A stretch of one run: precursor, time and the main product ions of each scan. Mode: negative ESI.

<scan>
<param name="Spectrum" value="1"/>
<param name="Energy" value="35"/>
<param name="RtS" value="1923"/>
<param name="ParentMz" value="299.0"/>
<moz>231.1 253.1 280.9 283.1</moz>
<height>1 100 2 3</height>
</scan>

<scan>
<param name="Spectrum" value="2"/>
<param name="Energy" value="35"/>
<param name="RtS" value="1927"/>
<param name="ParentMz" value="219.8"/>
<moz>82.7 129.9 157.1 173.6 174.8 175.9 184.2 190.9 198.9 201.1 201.8 205.0 219.8</moz>
<height>2 3 4 5 1 4 5 6 2 83 100 4 19</height>
</scan>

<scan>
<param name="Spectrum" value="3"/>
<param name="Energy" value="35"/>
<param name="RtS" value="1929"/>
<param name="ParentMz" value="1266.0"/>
<moz>1041.3 1106.0</moz>
<height>8 100</height>
</scan>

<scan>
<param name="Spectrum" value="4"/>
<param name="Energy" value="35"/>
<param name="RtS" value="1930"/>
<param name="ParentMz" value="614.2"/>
<moz>456.0 467.5 471.8 514.1 517.5 530.7 554.4 566.1 567.9 591.0 594.9 596.7 605.2 605.9</moz>
<height>7 15 98 6 17 17 43 61 71 46 6 21 100 84</height>
</scan>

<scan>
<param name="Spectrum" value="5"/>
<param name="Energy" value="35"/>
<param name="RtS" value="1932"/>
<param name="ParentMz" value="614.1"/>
<moz>458.1 469.0 523.5 524.1 524.9 540.8 567.9 568.7 577.9 595.7 613.8</moz>
<height>15 6 13 41 39 22 100 12 4 35 11</height>
</scan>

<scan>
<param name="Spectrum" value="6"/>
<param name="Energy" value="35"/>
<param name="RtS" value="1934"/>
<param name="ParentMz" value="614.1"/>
<moz>427.1 455.9 497.2 542.0 567.9 569.6 585.5 586.4 596.4 597.1 599.0 614.5</moz>
<height>9 7 8 3 11 7 9 7 100 2 13 13</height>
</scan>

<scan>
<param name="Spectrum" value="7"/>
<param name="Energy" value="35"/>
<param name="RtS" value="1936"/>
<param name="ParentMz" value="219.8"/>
<moz>83.3 127.1 139.1 141.0 146.0 156.8 167.1 173.9 176.2 179.0 184.0 191.1 201.2 202.1 204.9 220.1</moz>
<height>2 9 3 3 2 4 7 5 5 11 5 3 41 100 30 13</height>
</scan>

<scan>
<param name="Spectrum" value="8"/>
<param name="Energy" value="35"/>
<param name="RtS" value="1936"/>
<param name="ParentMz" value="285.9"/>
<moz>197.9 200.9 213.8 225.1 239.9 242.1 243.0 247.8 250.2 257.2 258.2 266.9 268.1 269.0</moz>
<height>2 1 1 2 100 2 1 1 3 2 3 8 9 2</height>
</scan>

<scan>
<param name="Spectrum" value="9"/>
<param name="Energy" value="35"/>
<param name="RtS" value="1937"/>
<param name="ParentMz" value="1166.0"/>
<moz>806.2 906.5 1006.0 1139.0 1166.4</moz>
<height>73 86 100 18 54</height>
</scan>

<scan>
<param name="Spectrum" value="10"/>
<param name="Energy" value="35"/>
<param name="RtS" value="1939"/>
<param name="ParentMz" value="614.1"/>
<moz>526.2 528.6 568.2 591.3</moz>
<height>44 53 100 60</height>
</scan>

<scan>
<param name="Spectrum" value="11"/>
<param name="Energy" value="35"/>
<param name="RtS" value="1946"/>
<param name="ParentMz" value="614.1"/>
<moz>329.6 490.3 527.2 533.0 540.0 545.6 547.1 556.8 567.2 568.1 569.8 577.1 592.1 596.8 597.9</moz>
<height>25 19 31 12 71 46 19 24 31 55 43 37 80 100 12</height>
</scan>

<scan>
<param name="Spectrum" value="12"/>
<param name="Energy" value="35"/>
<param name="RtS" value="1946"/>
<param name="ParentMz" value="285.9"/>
<moz>179.9 199.5 211.9 223.3 238.9 240.0 242.0 250.0 264.3 267.2 268.0 286.3</moz>
<height>3 1 1 1 1 100 7 11 1 9 3 2</height>
</scan>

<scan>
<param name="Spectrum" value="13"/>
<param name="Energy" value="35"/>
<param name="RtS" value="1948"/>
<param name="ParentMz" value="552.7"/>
<moz>204.0 272.3 452.2 460.3 469.0 478.8 484.9 494.9 507.0 508.7 509.3 525.8 529.4 534.8 536.1 548.6 553.1</moz>
<height>14 31 8 15 34 95 33 25 100 44 12 43 57 48 57 23 40</height>
</scan>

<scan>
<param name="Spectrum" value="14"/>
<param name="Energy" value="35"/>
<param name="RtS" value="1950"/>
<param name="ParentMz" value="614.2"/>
<moz>297.4 471.7 521.8 523.9 559.8 567.9 569.4 570.8 576.2 596.1 597.1 605.2 605.9</moz>
<height>95 39 41 8 12 80 21 9 20 14 93 39 100</height>
</scan>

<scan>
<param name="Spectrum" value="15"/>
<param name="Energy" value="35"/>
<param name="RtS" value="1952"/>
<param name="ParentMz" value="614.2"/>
<moz>440.2 480.6 552.0 561.0 568.1 574.9 582.4 593.4 595.9 605.1 613.8</moz>
<height>25 7 19 100 20 3 11 31 44 37 36</height>
</scan>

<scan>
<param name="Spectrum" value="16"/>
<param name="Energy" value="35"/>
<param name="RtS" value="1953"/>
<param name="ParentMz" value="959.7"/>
<moz>863.6 891.7 905.9 913.7 915.3 937.5</moz>
<height>83 27 41 56 34 100</height>
</scan>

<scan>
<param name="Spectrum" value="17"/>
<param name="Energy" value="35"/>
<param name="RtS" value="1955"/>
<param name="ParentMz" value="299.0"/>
<moz>207.0 227.1 253.0 255.1 263.2 281.1 283.0 284.8</moz>
<height>1 2 100 8 1 3 2 1</height>
</scan>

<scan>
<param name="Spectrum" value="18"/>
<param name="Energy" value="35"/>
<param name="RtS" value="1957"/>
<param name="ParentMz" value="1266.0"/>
<moz>1105.9 1219.5 1246.2</moz>
<height>71 66 100</height>
</scan>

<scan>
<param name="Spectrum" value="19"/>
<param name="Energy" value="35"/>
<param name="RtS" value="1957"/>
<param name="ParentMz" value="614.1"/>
<moz>287.2 552.1 555.0 567.6 569.8 579.1 581.1 596.3 597.5 599.2 614.0</moz>
<height>27 17 9 100 16 10 70 16 19 3 9</height>
</scan>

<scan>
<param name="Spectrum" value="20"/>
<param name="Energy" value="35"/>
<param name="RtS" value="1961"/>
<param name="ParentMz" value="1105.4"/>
<moz>934.5 975.1</moz>
<height>100 17</height>
</scan>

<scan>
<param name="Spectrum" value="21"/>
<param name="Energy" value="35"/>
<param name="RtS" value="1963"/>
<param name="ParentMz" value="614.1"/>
<moz>539.8 546.7 567.8 568.5 570.0 585.0 594.1 596.1 597.1 603.4 605.5</moz>
<height>44 10 46 12 37 34 79 41 22 100 60</height>
</scan>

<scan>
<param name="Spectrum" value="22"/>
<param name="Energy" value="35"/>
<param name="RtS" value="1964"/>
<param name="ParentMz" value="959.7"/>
<moz>892.6 941.9 950.9</moz>
<height>5 9 100</height>
</scan>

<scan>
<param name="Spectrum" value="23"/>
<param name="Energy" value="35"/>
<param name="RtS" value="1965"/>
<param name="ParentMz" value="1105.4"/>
<moz>1059.7 1085.6 1086.3</moz>
<height>26 60 100</height>
</scan>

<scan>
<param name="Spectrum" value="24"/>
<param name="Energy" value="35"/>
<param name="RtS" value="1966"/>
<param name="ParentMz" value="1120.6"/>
<moz>1102.6 1120.3</moz>
<height>88 100</height>
</scan>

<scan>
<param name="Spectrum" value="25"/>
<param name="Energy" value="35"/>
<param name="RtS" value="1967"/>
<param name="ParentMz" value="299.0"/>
<moz>227.1 236.8 253.0 254.9 256.9 262.7 277.4 281.1 283.1 284.3</moz>
<height>1 1 100 5 1 1 1 8 4 1</height>
</scan>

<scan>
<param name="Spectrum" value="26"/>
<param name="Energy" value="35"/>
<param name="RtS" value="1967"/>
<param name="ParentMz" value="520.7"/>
<moz>412.7 453.0 462.0 474.3 476.3 477.3 483.1 484.4 487.1 491.1 493.1 501.0 502.8 504.7 511.8 518.6 520.9</moz>
<height>4 3 5 6 21 11 4 2 19 27 22 13 100 23 11 11 5</height>
</scan>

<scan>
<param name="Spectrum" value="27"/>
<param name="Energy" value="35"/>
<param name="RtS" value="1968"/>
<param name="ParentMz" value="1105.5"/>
<moz>1086.2</moz>
<height>100</height>
</scan>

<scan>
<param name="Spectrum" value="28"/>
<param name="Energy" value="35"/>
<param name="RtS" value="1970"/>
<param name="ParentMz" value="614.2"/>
<moz>461.4 513.5 516.1 530.2 567.6 568.4 570.9 571.9 578.3 591.7 596.0 605.5</moz>
<height>14 47 25 5 23 13 21 10 38 100 40 19</height>
</scan>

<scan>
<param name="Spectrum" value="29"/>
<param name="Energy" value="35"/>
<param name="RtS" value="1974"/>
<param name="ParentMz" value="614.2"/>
<moz>399.8 538.8 550.8 554.1 568.0 576.5 595.2 595.8 596.7 598.7 603.9</moz>
<height>51 31 20 11 100 21 100 92 29 50 18</height>
</scan>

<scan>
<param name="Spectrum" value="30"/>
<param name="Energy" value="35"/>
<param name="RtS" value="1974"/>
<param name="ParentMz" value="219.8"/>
<moz>82.9 145.8 173.2 174.1 175.9 183.5 184.3 201.1 201.9 203.1 204.9 220.1</moz>
<height>2 2 9 7 6 8 1 33 100 4 4 7</height>
</scan>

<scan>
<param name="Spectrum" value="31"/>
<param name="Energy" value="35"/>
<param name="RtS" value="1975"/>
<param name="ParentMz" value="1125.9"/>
<moz>1044.0 1107.6</moz>
<height>100 55</height>
</scan>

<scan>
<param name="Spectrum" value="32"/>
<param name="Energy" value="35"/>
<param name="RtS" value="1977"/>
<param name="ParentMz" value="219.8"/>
<moz>93.0 173.1 174.0 175.1 175.9 183.9 201.1 201.8 205.0 213.2 219.9</moz>
<height>4 4 4 1 14 11 63 100 17 5 10</height>
</scan>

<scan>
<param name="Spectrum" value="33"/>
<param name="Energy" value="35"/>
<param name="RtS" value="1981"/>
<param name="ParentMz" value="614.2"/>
<moz>516.4 542.0 545.7 548.8 568.0 569.4 570.8 597.0 604.8 613.9</moz>
<height>100 61 53 33 39 52 32 100 83 76</height>
</scan>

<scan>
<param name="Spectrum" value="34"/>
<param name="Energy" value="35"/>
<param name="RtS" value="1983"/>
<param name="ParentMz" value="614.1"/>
<moz>301.9 469.7 503.1 523.9 525.8 567.9 569.4 570.6 583.5 597.0 599.3 604.7</moz>
<height>14 33 19 6 26 22 58 10 100 31 68 21</height>
</scan>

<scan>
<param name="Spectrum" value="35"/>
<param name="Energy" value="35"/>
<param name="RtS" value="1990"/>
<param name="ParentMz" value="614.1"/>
<moz>476.1 526.7 529.8 530.8 546.9 550.2 552.2 567.9 595.8</moz>
<height>17 26 76 18 43 31 8 11 100</height>
</scan>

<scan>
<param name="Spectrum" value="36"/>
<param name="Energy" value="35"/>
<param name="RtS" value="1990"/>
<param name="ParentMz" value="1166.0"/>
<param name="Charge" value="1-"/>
<moz>1006.1 1148.7</moz>
<height>100 6</height>
</scan>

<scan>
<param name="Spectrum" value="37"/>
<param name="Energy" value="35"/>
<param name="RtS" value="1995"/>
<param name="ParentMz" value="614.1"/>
<moz>251.2 342.1 383.1 453.1 458.0 518.0 521.8 524.8 526.1 567.6 587.1 590.9 596.0 599.2</moz>
<height>31 40 29 23 25 66 77 26 22 100 40 52 58 17</height>
</scan>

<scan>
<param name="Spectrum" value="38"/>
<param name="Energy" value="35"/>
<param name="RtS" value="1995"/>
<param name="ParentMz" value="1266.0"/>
<moz>1106.2</moz>
<height>100</height>
</scan>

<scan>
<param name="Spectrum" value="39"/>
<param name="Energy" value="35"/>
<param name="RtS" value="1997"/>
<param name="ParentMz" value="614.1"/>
<moz>457.4 500.0 526.7 567.6 570.8 577.8 578.4 582.9 595.9 605.5</moz>
<height>20 11 6 68 35 16 8 100 7 7</height>
</scan>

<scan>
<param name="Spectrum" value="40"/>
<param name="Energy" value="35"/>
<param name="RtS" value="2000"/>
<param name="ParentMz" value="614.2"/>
<moz>460.6 508.8 517.8 523.7 547.0 549.6 552.9 554.9 568.0 568.8 570.0 578.0 581.8 582.9 591.0 596.3 598.8</moz>
<height>41 57 72 57 76 31 30 33 92 100 58 42 46 51 45 41 46</height>
</scan>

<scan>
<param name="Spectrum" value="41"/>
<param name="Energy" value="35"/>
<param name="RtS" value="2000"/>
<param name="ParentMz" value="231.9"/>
<moz>143.9 186.1 188.0 213.1 213.9</moz>
<height>3 3 100 4 1</height>
</scan>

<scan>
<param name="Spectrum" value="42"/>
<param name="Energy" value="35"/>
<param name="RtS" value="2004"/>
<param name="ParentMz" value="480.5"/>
<moz>335.0 345.1 359.1 419.2 434.2 435.0 451.8 456.9 461.8 462.9 472.1 480.9</moz>
<height>43 20 27 50 80 100 15 45 45 61 33 24</height>
</scan>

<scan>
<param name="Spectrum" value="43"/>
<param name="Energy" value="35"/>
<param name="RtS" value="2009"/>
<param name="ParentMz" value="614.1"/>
<moz>532.7 540.5 550.2 554.2 556.2 558.3 568.9 569.8 576.0 596.0 596.9 614.0</moz>
<height>40 20 9 9 100 32 41 62 35 64 33 19</height>
</scan>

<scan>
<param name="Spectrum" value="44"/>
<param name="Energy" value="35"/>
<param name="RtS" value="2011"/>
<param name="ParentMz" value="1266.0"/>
<moz>1106.2 1194.5</moz>
<height>76 100</height>
</scan>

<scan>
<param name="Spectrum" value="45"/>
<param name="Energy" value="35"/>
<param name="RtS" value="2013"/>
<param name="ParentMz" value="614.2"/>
<moz>472.0 529.5 540.0 547.7 552.0 559.6 567.9 569.5 584.1 597.0 604.8 605.9 613.8</moz>
<height>23 8 31 11 48 16 100 42 56 34 78 21 26</height>
</scan>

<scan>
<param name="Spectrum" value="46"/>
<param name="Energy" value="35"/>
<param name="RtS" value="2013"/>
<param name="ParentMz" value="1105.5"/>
<moz>860.5 933.1 937.7 1086.3 1105.3</moz>
<height>18 53 100 44 35</height>
</scan>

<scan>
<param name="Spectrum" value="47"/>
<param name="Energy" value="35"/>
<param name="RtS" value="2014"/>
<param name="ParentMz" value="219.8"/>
<moz>94.9 126.5 154.9 173.8 176.0 183.9 192.4 195.7 200.0 201.1 202.0 205.0 219.8</moz>
<height>3 3 4 3 4 8 7 3 4 100 88 7 23</height>
</scan>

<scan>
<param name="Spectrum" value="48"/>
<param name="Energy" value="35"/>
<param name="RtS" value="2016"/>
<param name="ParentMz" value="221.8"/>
<moz>147.6 162.3 176.0 176.8 177.9 201.7 203.0 203.9 204.7</moz>
<height>5 5 5 4 45 3 77 100 2</height>
</scan>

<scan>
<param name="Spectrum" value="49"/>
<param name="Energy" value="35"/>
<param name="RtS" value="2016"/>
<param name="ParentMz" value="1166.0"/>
<moz>1006.3 1052.6 1108.7 1120.8 1166.2</moz>
<height>86 20 7 10 100</height>
</scan>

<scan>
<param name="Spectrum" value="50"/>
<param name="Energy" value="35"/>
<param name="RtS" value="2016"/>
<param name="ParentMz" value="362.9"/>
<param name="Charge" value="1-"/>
<moz>211.4 233.1 247.1 266.9 278.9 290.2 299.3 316.3 317.1 331.9 344.9 354.0</moz>
<height>2 3 2 2 7 2 7 13 36 2 100 6</height>
</scan>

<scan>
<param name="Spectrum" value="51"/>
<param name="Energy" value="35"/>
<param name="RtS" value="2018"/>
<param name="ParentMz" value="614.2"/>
<moz>182.9 495.9 522.8 528.0 529.2 537.1 567.9 569.7 583.4 590.8 596.2 596.9 604.5</moz>
<height>35 13 20 17 33 13 46 20 12 55 69 21 100</height>
</scan>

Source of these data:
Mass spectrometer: LTQ-FT (Thermo Fisher Scientific)
Run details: blank or medium control
Study: LC-MS analysis of parsley
Accession: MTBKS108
